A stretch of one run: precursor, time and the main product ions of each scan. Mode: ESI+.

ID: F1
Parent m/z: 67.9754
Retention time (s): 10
No.	Mass	I [%]
1	58.9695	58
2	67.9755	100
END

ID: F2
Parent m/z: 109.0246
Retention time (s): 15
No.	Mass	I [%]
1	76.9966	7
2	79.0143	14
3	79.0935	1
4	80.9455	2
5	80.9916	8
6	84.9593	3
7	88.9661	1
8	90.9803	9
9	91.9390	4
10	109.0246	100
END

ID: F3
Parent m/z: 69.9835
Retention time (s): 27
No.	Mass	I [%]
1	70.0654	100
2	70.4670	57
END

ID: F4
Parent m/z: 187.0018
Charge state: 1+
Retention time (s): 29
No.	Mass	I [%]
1	56.9658	46
2	84.9598	51
3	88.9516	15
4	107.9518	24
5	120.9676	13
6	122.9748	16
7	124.1139	9
8	128.1075	30
9	136.9339	7
10	138.9788	100
11	140.9249	4
12	140.9521	4
13	144.0993	19
14	150.9512	16
15	154.9780	29
16	156.9199	38
17	168.8775	56
18	168.9052	13
END

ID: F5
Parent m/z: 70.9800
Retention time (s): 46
No.	Mass	I [%]
1	70.9800	15
2	71.0491	100
3	71.0920	2
4	71.2298	1
END

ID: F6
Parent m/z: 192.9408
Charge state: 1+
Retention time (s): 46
No.	Mass	I [%]
1	74.9504	15
2	84.9600	100
3	100.9303	7
4	116.9632	5
5	128.9395	10
6	129.0215	14
7	131.0090	5
8	132.9912	10
9	142.9901	6
10	146.9765	5
11	148.0770	5
12	156.9522	10
13	172.9316	5
14	174.9380	6
15	192.9413	7
END

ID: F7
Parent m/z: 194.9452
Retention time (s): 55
No.	Mass	I [%]
1	84.9607	81
2	86.9150	50
3	120.9330	9
4	130.9061	22
5	130.9652	61
6	149.0039	29
7	149.1845	15
8	167.9193	24
9	175.0071	12
10	176.9671	100
11	177.0095	10
12	185.9546	52
END

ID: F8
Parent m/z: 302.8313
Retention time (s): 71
No.	Mass	I [%]
1	110.7542	16
2	244.8714	100
END

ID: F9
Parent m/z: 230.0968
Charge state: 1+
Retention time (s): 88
No.	Mass	I [%]
1	60.0795	32
2	118.0849	22
3	127.0323	100
4	186.1040	41
END

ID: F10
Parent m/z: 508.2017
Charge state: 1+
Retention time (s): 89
No.	Mass	I [%]
1	98.9175	13
2	166.0839	100
3	178.9017	6
4	180.9039	9
5	198.8569	12
6	211.9977	5
7	216.8280	16
8	223.9596	5
9	238.8632	6
10	296.8132	16
11	302.8289	9
12	356.7719	15
13	373.0102	12
14	381.0773	14
15	382.7979	10
16	409.9007	10
17	418.7789	9
18	430.8176	14
END

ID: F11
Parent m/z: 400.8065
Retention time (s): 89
No.	Mass	I [%]
1	80.9464	9
2	101.9858	5
3	182.9685	19
4	282.8450	17
5	285.0573	6
6	328.8542	4
7	342.8388	7
8	346.8182	11
9	362.7780	4
10	364.8297	97
11	400.8080	100
END

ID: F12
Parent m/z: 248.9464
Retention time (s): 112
No.	Mass	I [%]
1	80.9523	3
2	157.0314	2
3	159.0155	2
4	175.0403	1
5	203.0402	10
6	212.9454	4
7	212.9662	3
8	231.1494	1
9	248.9451	100
END

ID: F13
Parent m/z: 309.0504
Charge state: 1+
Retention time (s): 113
No.	Mass	I [%]
1	100.9904	9
2	128.9861	47
3	135.0041	36
4	173.0130	100
5	174.9901	6
6	210.9882	7
7	219.0181	17
END

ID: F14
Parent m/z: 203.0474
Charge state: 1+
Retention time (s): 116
No.	Mass	I [%]
1	67.0015	10
2	85.0145	22
3	85.0275	11
4	94.9951	7
5	100.0780	9
6	112.9779	4
7	113.0195	60
8	129.0398	5
9	134.9988	17
10	139.0243	100
11	157.0377	24
12	164.9319	17
13	167.0202	7
14	203.0503	12
END

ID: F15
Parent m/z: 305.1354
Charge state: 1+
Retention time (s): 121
No.	Mass	I [%]
1	99.0418	8
2	135.0037	100
3	136.9317	21
4	174.9850	13
5	191.0785	11
6	199.9993	12
7	208.9245	17
8	209.0927	11
9	214.9436	9
10	214.9816	11
11	215.0992	15
12	216.8719	8
13	222.9245	9
14	232.9062	10
15	243.9384	13
16	257.0623	10
17	287.1256	23
18	305.1350	20
END

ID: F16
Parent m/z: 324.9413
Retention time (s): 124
No.	Mass	I [%]
1	188.1461	6
2	216.8635	3
3	226.9633	10
4	230.9370	8
5	234.9054	6
6	234.9586	3
7	252.9778	4
8	260.8574	4
9	278.9641	4
10	286.8985	6
11	288.8546	4
12	288.9028	6
13	288.9252	5
14	289.0338	3
15	292.8860	6
16	306.8773	8
17	306.9104	7
18	324.9422	100
END

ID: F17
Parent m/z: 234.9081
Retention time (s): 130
No.	Mass	I [%]
1	80.9492	7
2	97.0289	4
3	102.9743	3
4	136.0610	6
5	136.9312	21
6	136.9581	2
7	188.9387	4
8	216.8584	2
9	216.8947	5
10	220.9158	6
11	231.0338	5
12	234.9090	100
END

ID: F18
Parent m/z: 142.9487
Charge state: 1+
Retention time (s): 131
No.	Mass	I [%]
1	62.9376	16
2	64.9767	11
3	71.0515	30
4	82.9432	9
5	92.9658	7
6	96.9615	23
7	98.0595	6
8	99.0038	5
9	107.0301	17
10	124.9363	9
11	126.0905	100
12	142.9479	23
END

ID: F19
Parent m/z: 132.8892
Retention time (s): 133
No.	Mass	I [%]
1	68.9809	31
2	84.9594	19
3	88.0621	6
4	88.9660	89
5	89.0170	13
6	90.0500	7
7	100.9303	61
8	101.0095	68
9	114.9912	33
10	132.8913	100
END

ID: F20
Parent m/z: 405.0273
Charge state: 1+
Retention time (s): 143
No.	Mass	I [%]
1	132.9879	38
2	176.9767	11
3	236.9994	100
4	368.9452	4
END

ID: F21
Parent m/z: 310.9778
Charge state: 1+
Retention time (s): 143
No.	Mass	I [%]
1	70.0646	5
2	124.9380	33
3	125.1090	7
4	142.9480	100
5	160.0979	4
6	206.9079	6
7	206.9831	5
8	214.9900	5
9	225.9645	5
10	236.0330	4
11	259.9617	5
12	264.9712	6
13	275.1405	5
14	293.1506	70
END

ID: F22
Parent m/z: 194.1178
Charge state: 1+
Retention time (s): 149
No.	Mass	I [%]
1	58.0624	42
2	80.9464	8
3	84.9593	7
4	107.0494	28
5	112.0057	28
6	128.9886	3
7	130.0210	16
8	130.8864	6
9	135.0439	79
10	136.9346	5
11	140.0064	27
12	148.1161	8
13	158.9494	12
14	160.9919	10
15	174.8798	19
16	176.0710	7
17	176.1033	5
18	194.1162	100
END

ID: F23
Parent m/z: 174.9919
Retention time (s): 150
No.	Mass	I [%]
1	111.0411	2
2	120.9528	2
3	128.9870	14
4	129.0191	21
5	130.0489	5
6	139.0032	39
7	142.9195	5
8	147.0284	21
9	154.9681	5
10	157.0131	26
11	158.0480	2
12	174.9913	100
END

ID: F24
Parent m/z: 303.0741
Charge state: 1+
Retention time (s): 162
No.	Mass	I [%]
1	120.0798	4
2	120.9649	18
3	122.8710	10
4	123.0549	100
5	168.9766	5
6	183.0853	7
7	212.8475	12
8	216.9208	5
9	220.8837	7
10	237.8539	10
11	238.8681	10
12	238.9840	7
13	246.8928	5
14	248.9010	12
15	248.9574	5
16	252.9044	5
17	284.8118	10
18	284.8837	18
END

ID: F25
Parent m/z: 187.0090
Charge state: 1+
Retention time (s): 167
No.	Mass	I [%]
1	68.9828	89
2	80.9469	15
3	82.9468	22
4	85.0617	17
5	96.9872	41
6	98.9936	100
7	112.9724	34
8	118.9217	15
9	122.9519	18
10	124.9602	20
11	125.0070	19
12	136.9310	68
13	140.9196	11
14	140.9515	44
15	141.0036	42
16	159.0054	31
17	166.9959	14
18	169.0014	38
END

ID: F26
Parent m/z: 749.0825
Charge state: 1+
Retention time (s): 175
No.	Mass	I [%]
1	170.0016	4
2	214.9808	8
3	312.0471	13
4	344.0245	9
5	346.0381	12
6	378.0099	25
7	465.0345	5
8	522.0630	17
9	597.7561	5
10	633.0980	8
11	638.8836	6
12	651.1092	100
13	652.1050	5
14	700.0352	5
15	712.0550	4
END

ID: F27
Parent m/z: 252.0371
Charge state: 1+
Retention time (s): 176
No.	Mass	I [%]
1	84.9594	47
2	87.0346	7
3	115.0206	15
4	118.9595	16
5	120.9774	5
6	136.0614	100
7	136.1826	15
8	154.0840	11
9	169.9910	12
10	191.9488	16
11	204.0506	21
12	215.9128	50
13	215.9287	19
14	220.9200	23
15	233.9099	7
END

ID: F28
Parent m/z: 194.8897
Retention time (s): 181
No.	Mass	I [%]
1	59.0483	5
2	84.9608	18
3	135.0441	13
4	146.9576	6
5	148.9597	14
6	149.0062	1
7	159.0102	4
8	162.9450	2
9	163.0011	4
10	174.9104	2
11	176.8664	4
12	176.9301	7
13	176.9634	5
14	180.9614	7
15	192.1990	2
16	194.8901	100
END

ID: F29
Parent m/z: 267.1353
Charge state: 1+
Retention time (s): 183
No.	Mass	I [%]
1	84.0784	42
2	96.0428	27
3	99.0405	12
4	119.0560	11
5	130.0883	14
6	136.9312	25
7	160.9062	10
8	164.1082	15
9	176.8741	28
10	212.9464	12
11	214.8675	26
12	216.8647	23
13	220.8807	23
14	225.1236	20
15	230.9172	10
16	234.9052	15
17	248.8918	13
18	267.1332	100
END

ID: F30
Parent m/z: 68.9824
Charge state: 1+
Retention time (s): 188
No.	Mass	I [%]
1	68.9810	15
2	69.0433	100
END

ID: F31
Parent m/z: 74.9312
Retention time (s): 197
No.	Mass	I [%]
1	74.9311	100
2	74.9614	1
3	74.9725	1
4	75.0025	15
5	75.0256	16
6	75.0433	15
7	75.0571	9
8	75.0818	2
END

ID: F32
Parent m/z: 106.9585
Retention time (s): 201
No.	Mass	I [%]
1	74.9313	76
2	75.0013	51
3	77.0179	71
4	78.9212	6
5	87.9400	12
6	88.9520	61
7	88.9784	10
8	89.0177	34
9	89.0402	28
10	90.9433	14
11	93.0118	22
12	97.9575	64
13	105.0143	6
14	106.9598	100
END

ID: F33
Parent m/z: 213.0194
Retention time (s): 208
No.	Mass	I [%]
1	82.9428	6
2	99.1154	11
3	150.9599	5
4	167.0102	12
5	168.9043	4
6	180.8784	17
7	180.9487	46
8	180.9713	17
9	187.9125	14
10	194.8422	2
11	194.8906	21
12	194.9203	9
13	194.9354	11
14	194.9734	9
15	196.8853	3
16	203.8857	3
17	203.9749	11
18	213.0205	100
END

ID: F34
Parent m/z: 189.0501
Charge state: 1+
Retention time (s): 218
No.	Mass	I [%]
1	56.9652	35
2	73.0283	19
3	84.9594	21
4	100.9907	100
5	102.9549	14
6	118.9163	6
7	122.9698	4
8	124.9880	38
9	129.0163	9
10	138.9310	5
11	138.9703	12
12	140.9367	6
13	145.0201	44
14	152.9057	15
15	152.9781	24
16	170.9440	4
17	170.9893	6
END

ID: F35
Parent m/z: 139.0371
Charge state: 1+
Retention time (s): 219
No.	Mass	I [%]
1	68.9951	17
2	70.9798	25
3	74.9315	100
4	80.9475	14
5	88.9513	9
6	92.9010	22
7	120.9253	19
8	120.9515	16
9	120.9676	15
10	121.0020	48
11	129.9286	40
END

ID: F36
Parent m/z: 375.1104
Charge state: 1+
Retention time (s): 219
No.	Mass	I [%]
1	189.0437	88
2	189.0857	5
3	225.0212	100
4	252.9536	12
5	254.8516	5
6	292.9634	5
7	298.0937	6
8	306.8594	8
9	324.8133	4
10	339.1322	37
11	339.7615	5
END

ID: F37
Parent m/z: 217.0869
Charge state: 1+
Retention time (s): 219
No.	Mass	I [%]
1	72.0806	24
2	84.9603	100
3	84.9945	5
4	123.0107	8
5	132.9536	7
6	136.9305	13
7	144.9324	10
8	152.9046	24
9	169.8878	29
10	170.9119	16
11	170.9257	8
12	180.8754	4
13	180.9415	14
14	180.9747	28
15	184.8873	49
16	198.9298	20
17	199.0735	30
END

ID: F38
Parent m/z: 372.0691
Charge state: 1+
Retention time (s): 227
No.	Mass	I [%]
1	62.9832	11
2	104.9948	21
3	116.9929	28
4	121.1001	6
5	148.9850	5
6	152.0681	9
7	153.0757	8
8	159.0073	18
9	196.0359	100
10	221.0028	47
11	268.9234	10
12	274.8332	15
13	288.7667	6
14	300.8423	8
15	310.0795	6
16	310.3320	20
17	312.0591	8
18	372.0692	48
END

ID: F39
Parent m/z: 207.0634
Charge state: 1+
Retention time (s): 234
No.	Mass	I [%]
1	84.9588	76
2	88.0435	62
3	100.9893	59
4	103.0096	36
5	126.9582	34
6	127.9535	33
7	128.9866	37
8	128.9983	63
9	134.9432	61
10	142.9571	45
11	147.0193	36
12	149.9213	100
13	153.0423	55
14	154.9070	40
15	160.9719	49
16	162.8979	45
17	162.9467	61
18	194.8580	49
END

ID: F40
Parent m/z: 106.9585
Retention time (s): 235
No.	Mass	I [%]
1	59.0063	12
2	74.9302	35
3	75.0008	25
4	77.0174	63
5	78.9491	8
6	78.9952	4
7	88.9530	5
8	89.0170	9
9	90.9946	3
10	97.9584	27
11	105.0088	8
12	106.9578	100
END

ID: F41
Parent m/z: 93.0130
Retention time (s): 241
No.	Mass	I [%]
1	60.9490	3
2	62.9908	7
3	64.9689	9
4	64.9943	1
5	74.9300	14
6	75.0016	4
7	84.9574	4
8	90.9986	13
9	93.0127	100
END

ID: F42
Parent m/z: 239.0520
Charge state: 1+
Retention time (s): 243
No.	Mass	I [%]
1	57.0705	16
2	76.9296	14
3	83.0100	18
4	84.9632	13
5	118.9854	28
6	120.0287	15
7	122.9124	12
8	123.1142	16
9	126.0128	10
10	143.0414	100
11	154.9611	11
12	166.0912	25
13	177.8980	12
14	179.0211	48
15	192.8992	12
16	197.0081	10
17	220.9216	23
18	220.9681	9
END

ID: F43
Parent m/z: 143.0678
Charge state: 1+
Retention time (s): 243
No.	Mass	I [%]
1	56.9637	100
2	58.9414	7
3	74.9288	29
4	81.0138	7
5	83.0085	24
6	89.0162	31
7	92.9708	21
8	93.0485	4
9	94.9802	8
10	96.1240	6
11	100.1157	5
12	100.9768	6
13	104.9942	4
14	110.9775	22
15	118.9166	25
16	124.9340	13
17	134.9002	7
18	136.9292	18
END

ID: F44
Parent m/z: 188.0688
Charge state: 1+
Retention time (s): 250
No.	Mass	I [%]
1	74.9319	29
2	129.0892	100
3	129.1228	5
4	129.1505	4
5	157.9804	41
6	169.9961	6
END

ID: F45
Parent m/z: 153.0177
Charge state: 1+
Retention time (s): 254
No.	Mass	I [%]
1	58.9414	7
2	59.0726	41
3	74.9313	12
4	77.0165	11
5	88.9518	21
6	90.9901	14
7	93.0087	7
8	102.9400	20
9	103.0004	30
10	103.0096	24
11	104.9596	29
12	105.0090	68
13	116.9309	12
14	120.9542	62
15	121.0057	46
16	122.9704	100
17	126.0891	18
18	138.9671	18
END

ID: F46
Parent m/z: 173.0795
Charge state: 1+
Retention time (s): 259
No.	Mass	I [%]
1	56.9630	14
2	60.9603	18
3	85.0284	61
4	88.9813	12
5	97.9667	11
6	104.9557	14
7	108.9774	30
8	114.0677	18
9	116.9317	23
10	118.9210	43
11	124.9653	62
12	126.9465	12
13	128.9442	13
14	136.9309	100
15	140.9548	45
16	141.0034	22
17	154.9726	42
18	173.0789	22
END

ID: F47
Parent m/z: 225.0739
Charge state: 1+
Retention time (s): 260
No.	Mass	I [%]
1	74.9335	23
2	84.9578	100
3	128.9408	9
4	134.9446	16
5	144.9165	27
6	145.0175	21
7	152.8906	52
8	152.9806	21
9	160.9402	48
10	162.9129	12
11	163.0851	14
12	174.9336	21
13	188.9041	37
14	192.9416	15
15	204.9435	31
16	206.2146	10
17	207.1077	14
18	225.0752	7
END

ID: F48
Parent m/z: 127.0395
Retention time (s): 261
No.	Mass	I [%]
1	70.9782	10
2	76.9974	4
3	78.0219	12
4	94.9759	8
5	95.0074	42
6	97.0282	13
7	108.9545	21
8	109.0236	100
9	110.9443	12
10	117.9343	20
11	118.9206	8
END

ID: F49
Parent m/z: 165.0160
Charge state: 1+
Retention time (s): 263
No.	Mass	I [%]
1	56.9422	31
2	62.9795	27
3	84.9570	40
4	86.9532	33
5	88.9686	58
6	100.9332	34
7	102.9684	44
8	103.0141	20
9	116.9949	19
10	117.0104	33
11	117.0273	50
12	132.9028	27
13	133.0246	31
14	134.0963	15
15	146.9336	33
16	146.9601	100
17	147.0053	21
18	147.0371	28
END

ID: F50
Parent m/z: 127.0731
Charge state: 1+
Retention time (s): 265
No.	Mass	I [%]
1	59.0085	8
2	60.9885	6
3	64.9983	30
4	75.0020	45
5	76.9286	32
6	76.9977	68
7	78.1062	5
8	79.0138	100
9	80.9497	7
10	84.9608	8
11	89.0176	7
12	92.9926	40
13	94.0174	7
14	94.8982	9
15	95.0085	95
16	109.0245	45
17	118.9168	22
18	118.9652	5
END

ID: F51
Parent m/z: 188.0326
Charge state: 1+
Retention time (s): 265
No.	Mass	I [%]
1	68.9899	100
2	71.0461	32
3	76.0392	42
4	76.9245	78
5	76.9627	6
6	78.9226	55
7	83.0114	71
8	84.9591	78
9	84.9777	12
10	109.1000	16
11	116.9310	65
12	127.0057	41
13	136.9317	21
14	140.0707	13
15	143.0767	9
16	158.9007	15
17	163.0939	10
END

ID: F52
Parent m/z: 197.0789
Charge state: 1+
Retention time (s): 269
No.	Mass	I [%]
1	81.0049	18
2	84.9605	57
3	98.9828	76
4	112.0603	30
5	113.0968	28
6	118.9653	15
7	120.9787	38
8	123.0445	20
9	132.9062	42
10	136.9339	36
11	146.9307	14
12	146.9619	85
13	152.9006	20
14	159.0145	42
15	164.9474	28
16	164.9711	20
17	174.8783	20
18	197.0777	100
END

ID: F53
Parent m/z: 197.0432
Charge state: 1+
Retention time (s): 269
No.	Mass	I [%]
1	84.9603	100
2	98.9837	49
3	102.9436	26
4	132.9851	28
5	136.9320	33
6	142.8897	45
7	144.0998	17
8	146.9323	22
9	146.9603	72
10	147.0404	20
11	164.9018	19
12	164.9422	50
13	164.9731	33
14	167.0681	18
15	168.9333	23
16	178.9767	25
17	179.0797	17
18	193.8886	20
END

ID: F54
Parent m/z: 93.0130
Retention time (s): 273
No.	Mass	I [%]
1	60.9505	5
2	61.0646	4
3	62.9887	3
4	74.9302	10
5	75.0016	12
6	90.9978	4
7	93.0132	100
END

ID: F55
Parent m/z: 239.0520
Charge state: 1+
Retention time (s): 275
No.	Mass	I [%]
1	89.0617	25
2	100.0363	14
3	118.9864	57
4	128.9626	15
5	132.8815	6
6	143.0422	100
7	160.9368	16
8	164.8963	7
9	177.9047	23
10	179.0187	84
11	179.8067	6
12	188.8254	7
13	188.9177	25
14	202.9527	14
15	206.8843	22
16	206.8998	14
17	220.8663	15
18	220.9198	5
END

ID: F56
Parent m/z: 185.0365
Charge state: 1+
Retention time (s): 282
No.	Mass	I [%]
1	70.9984	41
2	74.9305	41
3	84.9592	62
4	96.9950	11
5	97.0632	7
6	106.9724	30
7	120.9538	59
8	122.9368	51
9	122.9670	38
10	136.8959	28
11	136.9833	100
12	138.9178	24
13	152.9773	35
14	154.9838	35
15	166.9958	61
16	170.9082	63
17	185.0400	45
END

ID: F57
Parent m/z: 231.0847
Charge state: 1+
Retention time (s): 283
No.	Mass	I [%]
1	68.9813	16
2	84.9597	23
3	96.9982	8
4	101.0079	8
5	120.9026	13
6	144.9102	21
7	150.9728	11
8	173.0736	9
9	177.8990	7
10	180.9417	13
11	180.9742	15
12	186.0868	6
13	187.9051	13
14	195.8613	12
15	198.9789	7
16	212.9516	20
17	213.0691	11
18	231.0840	100
END

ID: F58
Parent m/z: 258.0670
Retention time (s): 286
No.	Mass	I [%]
1	90.8656	2
2	127.9991	6
3	128.0240	1
4	194.8625	1
5	200.0617	4
6	225.9220	4
7	225.9407	10
8	225.9826	1
9	226.8847	7
10	226.9051	4
11	240.8856	1
12	258.0684	100
END

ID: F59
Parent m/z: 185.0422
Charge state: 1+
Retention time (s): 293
No.	Mass	I [%]
1	55.0550	14
2	74.9309	32
3	85.0302	16
4	104.9554	7
5	106.9725	7
6	118.9195	13
7	118.9740	11
8	120.9542	25
9	122.9670	30
10	135.0196	20
11	136.9844	100
12	138.9625	10
13	149.1373	7
14	152.9337	11
15	152.9805	37
16	156.8911	9
17	156.9969	12
18	166.9927	22
END

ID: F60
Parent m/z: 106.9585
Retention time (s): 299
No.	Mass	I [%]
1	74.9312	100
2	75.0003	7
3	77.0183	63
4	78.9523	13
5	87.9422	18
6	88.9509	19
7	88.9912	22
8	89.0179	4
9	89.0568	6
10	97.9585	13
11	106.9576	63
END

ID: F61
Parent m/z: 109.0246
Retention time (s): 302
No.	Mass	I [%]
1	76.9273	40
2	79.0118	9
3	90.9793	10
4	91.9790	3
5	109.0248	100
END

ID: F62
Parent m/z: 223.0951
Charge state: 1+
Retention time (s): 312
No.	Mass	I [%]
1	84.9593	13
2	115.0358	21
3	116.9842	58
4	118.9974	32
5	125.0203	16
6	132.9616	14
7	135.9069	26
8	147.0170	29
9	148.9008	17
10	172.9343	100
11	178.8853	25
12	190.0189	33
13	190.9409	37
14	190.9774	37
15	191.0251	15
16	192.1107	7
17	214.8699	12
18	223.0961	47
END

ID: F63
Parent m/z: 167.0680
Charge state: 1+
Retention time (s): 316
No.	Mass	I [%]
1	77.0385	16
2	84.9605	66
3	88.9542	92
4	102.9429	19
5	106.9755	52
6	116.9134	35
7	116.9301	22
8	116.9613	20
9	116.9798	17
10	120.9534	100
11	122.9789	24
12	134.8849	21
13	136.9846	17
14	137.0380	50
15	137.0758	24
16	137.1066	17
17	138.9674	20
18	139.9221	29
END

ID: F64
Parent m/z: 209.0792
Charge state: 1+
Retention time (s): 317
No.	Mass	I [%]
1	78.0442	100
2	84.9616	72
3	112.9920	30
4	128.9413	18
5	144.9347	29
6	146.9512	21
7	155.0395	16
8	171.0294	35
9	172.9348	24
10	172.9611	25
11	172.9921	22
12	173.0495	43
13	174.9610	15
14	176.9664	22
15	190.9098	22
16	190.9446	61
17	190.9642	75
18	198.9604	30
END

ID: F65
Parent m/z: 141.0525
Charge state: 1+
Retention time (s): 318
No.	Mass	I [%]
1	58.9541	37
2	62.9813	51
3	66.9815	61
4	76.9270	100
5	79.0116	67
6	81.0366	27
7	82.9469	23
8	84.9604	49
9	90.9035	39
10	92.9715	93
11	92.9932	11
12	94.9598	30
13	95.0204	30
14	99.9756	19
15	102.9390	12
16	109.0229	29
17	122.9130	25
18	122.9436	9
END

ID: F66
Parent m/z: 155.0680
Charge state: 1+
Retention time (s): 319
No.	Mass	I [%]
1	58.9582	9
2	59.0697	5
3	64.9972	12
4	75.0023	9
5	76.9980	11
6	84.9585	5
7	90.9030	19
8	90.9796	17
9	92.9925	15
10	94.9523	9
11	95.0082	100
12	106.9597	10
13	109.0291	8
14	118.9234	15
15	123.0028	24
16	124.9673	4
17	136.9316	27
END

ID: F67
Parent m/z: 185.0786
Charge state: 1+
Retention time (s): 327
No.	Mass	I [%]
1	68.9822	25
2	84.9595	28
3	87.9368	24
4	106.9733	23
5	111.0620	9
6	120.9545	90
7	121.0012	29
8	122.9701	79
9	123.0106	37
10	135.0219	20
11	136.9841	100
12	138.9362	17
13	152.9020	19
14	152.9795	52
15	166.8615	13
16	167.0007	32
17	167.0509	9
18	175.8867	11
END

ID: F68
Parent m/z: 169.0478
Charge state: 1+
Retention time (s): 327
No.	Mass	I [%]
1	56.9661	14
2	58.9601	6
3	76.9284	8
4	84.9578	9
5	88.9994	9
6	108.9768	5
7	118.9210	62
8	119.0074	11
9	136.9317	100
10	151.0073	4
END

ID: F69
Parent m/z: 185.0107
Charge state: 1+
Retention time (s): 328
No.	Mass	I [%]
1	56.9639	6
2	69.0699	16
3	94.0704	7
4	95.0336	10
5	100.0757	5
6	100.9649	21
7	120.9543	35
8	121.0020	27
9	122.9675	49
10	123.0120	100
11	127.0593	36
12	135.0219	40
13	136.9848	66
14	138.9255	11
15	152.9055	9
16	152.9803	60
17	154.9448	7
18	166.9986	65
END

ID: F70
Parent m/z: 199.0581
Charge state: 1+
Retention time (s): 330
No.	Mass	I [%]
1	58.0662	13
2	84.9585	52
3	106.0687	23
4	120.9537	100
5	134.9415	18
6	137.0379	29
7	138.9685	15
8	150.9641	35
9	150.9994	22
10	154.9483	20
11	166.9577	36
12	166.9897	34
13	167.0438	13
14	168.9997	15
15	178.9512	14
16	180.9142	23
17	196.9147	17
18	199.0589	22
END

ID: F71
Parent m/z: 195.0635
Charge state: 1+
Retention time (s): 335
No.	Mass	I [%]
1	57.0310	40
2	67.0548	7
3	84.9591	100
4	85.0267	37
5	98.9865	9
6	100.9527	16
7	107.0451	30
8	130.9433	15
9	136.0477	37
10	140.9545	18
11	142.9477	31
12	147.0200	22
13	148.9555	23
14	158.8965	12
15	162.9523	18
16	174.9755	28
17	177.0278	7
END

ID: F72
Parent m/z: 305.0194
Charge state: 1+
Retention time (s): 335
No.	Mass	I [%]
1	84.9992	18
2	144.9373	8
3	150.9706	49
4	153.0192	8
5	155.0016	13
6	168.9784	11
7	169.0189	88
8	192.9189	4
9	197.0134	100
10	198.9932	7
11	212.9692	5
12	259.0129	8
13	259.0635	5
14	267.0943	4
15	269.0655	5
16	287.1295	54
17	287.1720	9
END

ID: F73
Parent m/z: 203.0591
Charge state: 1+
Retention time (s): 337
No.	Mass	I [%]
1	56.9630	17
2	74.9311	19
3	84.9592	35
4	100.9912	11
5	120.9525	11
6	122.9685	70
7	123.0091	10
8	125.9062	11
9	126.9450	18
10	129.0288	23
11	134.9417	22
12	136.9858	10
13	138.9651	32
14	139.0012	55
15	152.9797	100
16	160.1068	10
17	166.9954	39
18	172.9248	20
END

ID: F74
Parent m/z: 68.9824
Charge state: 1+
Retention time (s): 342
No.	Mass	I [%]
1	68.9841	100
2	69.0332	59
END

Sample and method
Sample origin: Mus musculus
Mass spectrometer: 6545 Q-TOF LC/MS
Study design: Bronchoalveolar lavage fluid from mice with or without induced acute respiratory distress syndrome (ARDS) was profiled by untargeted LC-MS/MS. ARDS mice received sham, LPS, or engineered extracellular vesicles (IL4 or IL10) treatments, compared with healthy controls.
Extract: chloroform-methanol-water (1:3:1)
Health: ARDS
Latitude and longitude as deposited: 40.00 N, 83.02 W
Treatment: ARDS, sham treatment
Material: bronchoalveolar lavage fluid
Data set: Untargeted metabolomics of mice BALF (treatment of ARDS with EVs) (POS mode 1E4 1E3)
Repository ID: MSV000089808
